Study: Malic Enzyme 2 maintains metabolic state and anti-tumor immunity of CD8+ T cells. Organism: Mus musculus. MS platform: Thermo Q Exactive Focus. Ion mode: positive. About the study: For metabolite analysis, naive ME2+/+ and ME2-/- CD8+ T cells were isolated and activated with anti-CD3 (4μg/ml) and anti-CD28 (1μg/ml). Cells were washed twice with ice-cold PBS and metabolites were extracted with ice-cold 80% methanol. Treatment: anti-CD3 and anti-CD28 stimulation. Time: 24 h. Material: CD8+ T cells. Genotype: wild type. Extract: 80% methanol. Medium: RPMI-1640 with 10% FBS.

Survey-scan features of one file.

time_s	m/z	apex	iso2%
891	977.962	2.3e6	-
891	667.939	2.1e6	-
891	106.996	2.0e6	-
891	866.897	2.0e6	-
891	703.434	1.9e6	-
891	474.466	1.7e6	-
891	507.957	1.6e6	-
891	556.957	1.5e6	-
891	800.926	1.1e6	-
891	603.932	9.0e5	-
892	626.937	2.4e6	-
892	433.023	2.3e6	-
892	415.964	2.3e6	-
892	632.910	2.0e6	-
892	714.913	2.0e6	-
892	746.918	1.5e6	-
892	895.917	1.4e6	-
892	585.936	1.2e6	-
892	376.967	1.1e6	-
892	741.982	6.9e5	-
892	740.971	1.5e5	-
893	568.449	2.4e6	-
893	78.108	2.1e6	-
893	128.955	2.1e6	-
893	595.931	1.9e6	-
893	140.002	1.7e6	-
893	704.954	1.5e6	-
893	366.975	1.5e6	-
893	662.433	1.5e6	-
893	622.951	1.5e6	-
893	458.970	1.4e6	-
893	745.481	7.8e5	-
894	573.949	2.0e6	-
894	202.969	2.0e6	-
894	695.967	1.9e6	-
894	551.967	1.9e6	-
894	878.919	1.9e6	-
894	268.984	1.8e6	-
894	896.461	1.8e6	-
894	818.970	1.7e6	-
894	801.933	1.6e6	-
894	748.949	1.4e6	-
894	748.908	7.9e5	-
895	548.959	1.9e6	-
895	269.994	1.8e6	-
895	755.000	1.4e6	-
895	486.446	1.3e6	-
895	741.983	8.2e5	-
896	777.969	1.8e6	-
896	761.936	1.5e6	-
897	540.948	1.6e6	-
897	633.454	1.4e6	-
897	814.459	1.3e6	-
899	561.483	2.2e6	-
899	585.484	2.2e6	-
899	732.455	2.1e6	-
899	679.934	1.8e6	-
899	685.934	1.7e6	-
899	351.015	1.5e6	-
899	837.918	1.5e6	-
899	753.964	1.4e6	-
899	268.982	1.4e6	-
899	740.491	2.1e5	-
900	877.013	2.1e6	-
900	269.060	2.0e6	-
900	639.014	1.9e6	-
900	715.457	1.7e6	-
900	478.978	1.7e6	-
900	457.467	1.5e6	-
900	912.996	1.5e6	-
900	741.982	1.1e6	-
900	844.915	1.0e6	-
900	741.611	8.5e5	-
901	744.015	3.8e5	-
901	756.458	2.0e6	-
901	740.536	1.7e6	-
901	670.514	1.7e6	-
901	575.010	1.3e6	-
901	458.970	1.2e6	-
901	744.937	1.1e6	-
902	486.989	2.1e6	-
902	856.003	2.1e6	-
902	847.992	2.0e6	-
902	699.534	1.9e6	-
902	970.996	1.8e6	-
902	953.997	1.8e6	-
902	75.557	1.4e6	-
902	520.481	1.0e6	-
902	846.027	9.5e5	-
902	741.037	2.1e5	-
903	602.485	2.1e6	-
903	797.459	2.1e6	-
903	884.478	2.1e6	-
903	908.985	2.0e6	-
903	268.982	1.7e6	-
903	140.002	1.6e6	-
903	104.977	1.6e6	-
903	474.466	1.6e6	-
903	202.969	1.4e6	-
903	748.949	1.4e6	-
903	597.972	1.1e6	-
903	128.752	1.1e6	-
903	739.940	9.4e5	-
904	547.509	2.1e6	-
904	677.978	1.8e6	-
904	966.480	1.7e6	-
904	187.031	1.0e6	-
905	718.979	2.1e6	-
905	773.457	2.0e6	-
905	180.978	1.4e6	-
905	445.987	1.0e6	-
905	742.483	6.9e5	-
907	977.962	2.2e6	-
907	790.492	2.2e6	-
907	87.220	2.1e6	-
907	415.964	1.8e6	-
907	682.021	1.7e6	-
907	896.460	1.5e6	-
907	764.025	1.5e6	-
907	584.998	1.1e6	-
907	108.251	1.1e6	-
907	739.983	8.6e5	-
907	740.969	1.9e5	-
907	745.978	1.3e5	-
908	852.965	2.3e6	-
908	885.024	1.9e6	-
908	859.972	1.9e6	-
908	81.333	1.1e6	-
908	745.480	7.5e5	-
908	741.640	6.3e5	-
908	742.484	5.8e5	-
909	715.457	2.1e6	-
909	937.462	2.0e6	-
909	518.015	1.9e6	-
909	679.473	1.9e6	-
909	458.970	1.7e6	-
909	271.973	1.2e6	-
910	742.968	1.8e6	-
910	961.466	1.6e6	-
911	990.486	2.2e6	-
911	685.934	2.1e6	-
911	493.007	1.5e6	-
911	741.639	6.4e5	-
912	677.977	2.4e6	-
912	445.486	1.8e6	-
912	585.984	1.6e6	-
912	510.449	1.6e6	-
912	76.777	1.5e6	-
913	918.015	1.9e6	-
913	900.974	1.8e6	-
913	704.954	1.8e6	-
913	848.493	1.7e6	-
913	748.949	1.7e6	-
913	458.970	1.6e6	-
913	876.969	1.1e6	-
913	871.953	1.1e6	-
913	741.982	8.7e5	-
914	777.970	2.0e6	-
914	679.472	2.0e6	-
914	575.011	2.0e6	-
914	925.477	1.8e6	-
914	376.967	1.3e6	-
914	937.461	1.2e6	-
916	756.458	2.3e6	-
916	672.006	2.3e6	-
916	72.221	1.8e6	-
916	860.474	1.7e6	-
916	740.535	8.8e5	-
917	879.462	2.3e6	-
917	708.489	2.2e6	-
917	580.972	2.2e6	-
917	695.967	2.1e6	-
917	643.486	1.7e6	-
917	84.669	1.2e6	-
917	81.333	1.1e6	-
917	741.981	9.8e5	-
917	778.472	9.0e5	-
917	741.637	7.9e5	-
918	631.004	2.3e6	-
918	269.059	2.2e6	-
918	884.477	2.1e6	-
918	592.452	2.0e6	-
918	561.483	1.7e6	-
918	868.986	1.5e6	-
918	96.331	1.2e6	-
918	187.031	1.1e6	-
919	836.012	2.3e6	-
919	807.492	2.1e6	-
919	920.464	2.0e6	-
919	102.780	1.5e6	-
919	772.955	1.5e6	-
919	435.979	1.1e6	-
919	85.889	8.0e5	-
920	294.964	1.8e6	-
920	748.948	1.3e6	-
920	534.975	1.3e6	-
920	187.990	1.0e6	-
920	742.483	1.0e6	-
921	838.461	2.3e6	-
921	531.961	2.0e6	-
921	633.454	1.8e6	-
921	612.984	1.7e6	-
921	575.976	1.2e6	-
921	739.982	1.0e6	-
921	392.043	7.6e5	-
921	411.004	7.5e5	-
922	301.141	2.2e6	-
922	685.934	2.2e6	-
922	202.969	2.0e6	-
922	972.945	1.9e6	-
922	704.953	1.9e6	-
922	540.948	1.6e6	-
922	271.973	1.5e6	-
922	308.933	1.2e6	-
922	469.448	1.2e6	-
922	329.001	9.2e5	-
924	427.944	2.3e6	-
924	520.919	2.1e6	-
924	602.922	1.8e6	-
924	376.942	1.5e6	-
924	210.956	1.4e6	-
924	212.972	1.2e6	-
924	308.907	1.0e6	-
924	384.977	6.0e5	-
924	739.417	3.9e5	-
925	422.885	1.8e6	-
925	504.888	1.6e6	-
925	302.974	1.3e6	-
925	144.927	1.3e6	-
925	228.037	1.2e6	-
925	368.946	6.6e5	-
925	247.004	4.8e5	-
925	400.903	4.7e5	-
926	168.946	2.0e6	-
926	226.904	2.0e6	-
926	340.882	1.8e6	-
926	446.846	1.3e6	-
926	158.165	1.2e6	-
926	266.897	1.2e6	-
926	220.971	9.6e5	-
926	204.922	4.5e5	-
926	552.811	4.1e5	-
926	319.895	3.5e5	-
926	527.956	3.5e5	-
926	217.104	3.0e5	-
926	296.918	3.0e5	-
926	402.882	3.0e5	-
926	508.847	2.6e5	-
927	206.055	2.1e6	-
927	380.874	1.2e6	-
927	332.869	7.4e5	-
927	486.839	5.7e5	-
927	505.974	5.1e5	-
927	85.076	4.4e5	-
927	506.957	4.3e5	-
927	284.889	4.0e5	-
927	204.940	4.0e5	-
927	424.864	3.6e5	-
927	529.985	3.5e5	-
927	244.932	3.3e5	-
927	460.841	2.8e5	-
927	486.864	2.6e5	-
927	111.092	2.2e5	-
927	438.859	2.2e5	-
927	328.853	1.8e5	-
927	464.883	1.8e5	-
927	548.865	1.4e5	-
927	462.820	1.2e5	-
929	483.992	8.1e5	-
929	508.003	6.6e5	-
929	115.123	5.5e5	-
929	138.968	5.1e5	-
929	262.907	4.6e5	-
929	484.976	4.6e5	-
929	306.871	3.8e5	-
929	502.002	2.5e5	-
929	218.934	2.1e5	-
929	240.916	2.0e5	-
929	588.787	1.8e5	-
929	253.924	1.7e5	-
929	505.961	1.7e5	-
929	529.972	1.5e5	-
929	350.896	1.2e5	-
930	113.107	4.4e5	-
930	250.892	2.2e5	-
930	271.889	1.7e5	-
930	98.096	1.4e5	-
930	440.830	1.3e5	-
930	396.848	1.1e5	-
931	359.888	2.2e5	-
931	356.856	1.9e5	-
931	546.794	1.2e5	-
932	222.005	3.0e5	-
932	185.077	2.3e5	-
932	139.123	1.7e5	-
932	179.994	1.4e5	-
932	567.962	1.1e5	-
933	198.989	5.0e5	-
933	87.092	2.7e5	-
933	545.980	2.3e5	-
933	827.922	1.3e5	-
934	993.506	1.1e6	-
934	523.998	6.8e5	-
934	997.902	5.1e5	-
934	998.103	4.9e5	-
934	998.303	4.2e5	-
934	997.702	3.8e5	-
934	425.860	2.0e5	-
934	828.089	1.8e5	-
934	997.501	1.6e5	-
934	242.878	1.5e5	-
934	414.850	1.3e5	-
935	993.706	1.0e6	-
935	993.305	9.2e5	-
935	993.907	8.8e5	-
935	994.107	4.5e5	-
935	993.106	2.8e5	-
935	998.504	2.7e5	-
935	992.510	2.4e5	-
935	374.858	2.3e5	-
936	988.113	4.9e5	-
936	338.342	4.3e5	-
936	987.913	4.0e5	-
936	992.710	1.9e5	-
936	987.712	1.6e5	-
936	282.871	1.3e5	-
936	828.424	1.3e5	-
937	988.314	4.9e5	-
937	992.910	1.6e5	-
937	311.882	1.6e5	-
937	228.196	1.5e5	-
938	988.514	4.4e5	-
938	988.715	2.8e5	-
938	290.884	2.3e5	-
938	992.310	1.5e5	-
938	184.181	1.4e5	-
939	339.345	1.2e5	-
939	308.886	2.1e5	-
941	282.279	1.8e5	-
942	326.852	1.5e5	-
945	200.176	2.2e5	-
946	180.904	2.4e5	-
946	249.908	1.4e5	-
948	268.893	4.1e5	-
951	266.115	2.3e5	-
951	144.048	1.3e5	-
954	265.112	1.8e6	-
954	122.071	3.0e5	-
954	320.079	1.9e5	-
955	308.091	1.5e5	-
956	250.093	3.1e5	-
958	298.097	1.4e5	-
961	149.128	9.1e5	-
961	156.077	6.4e5	-
961	71.073	1.4e5	-
962	202.886	1.2e5	-
968	202.921	4.2e5	-
968	186.058	1.9e5	-
969	909.909	1.3e5	-
971	146.980	2.2e5	-
971	918.517	1.7e5	-
973	906.578	1.1e5	-
974	162.929	3.2e5	-
974	904.328	2.9e5	-
975	238.898	2.1e5	-
976	88.076	1.7e6	-
976	836.839	1.6e5	-
976	904.245	1.5e5	-
976	907.908	1.4e5	-
976	266.944	1.2e5	-
977	242.642	1.0e6	-
977	484.276	4.7e5	-
977	907.245	3.7e5	-
977	989.174	2.8e5	-
977	96.957	2.4e5	-
977	991.538	2.0e5	-
977	198.905	1.9e5	-
977	911.074	1.8e5	-
977	217.950	1.4e5	-
977	264.889	1.3e5	-
978	907.079	4.3e5	-
978	989.449	4.0e5	-
978	908.827	3.7e5	-
978	993.354	2.3e5	-
978	995.352	2.2e5	-
978	910.321	2.0e5	-
978	837.073	1.9e5	-
978	909.244	1.7e5	-
978	993.626	1.6e5	-
979	989.540	3.4e5	-
979	839.148	2.7e5	-
979	989.084	2.4e5	-
979	912.573	2.3e5	-
979	908.993	2.2e5	-
979	838.916	2.2e5	-
979	836.455	2.1e5	-
979	779.210	1.9e5	-
979	993.446	1.8e5	-
979	777.639	1.8e5	-
979	777.496	1.5e5	-
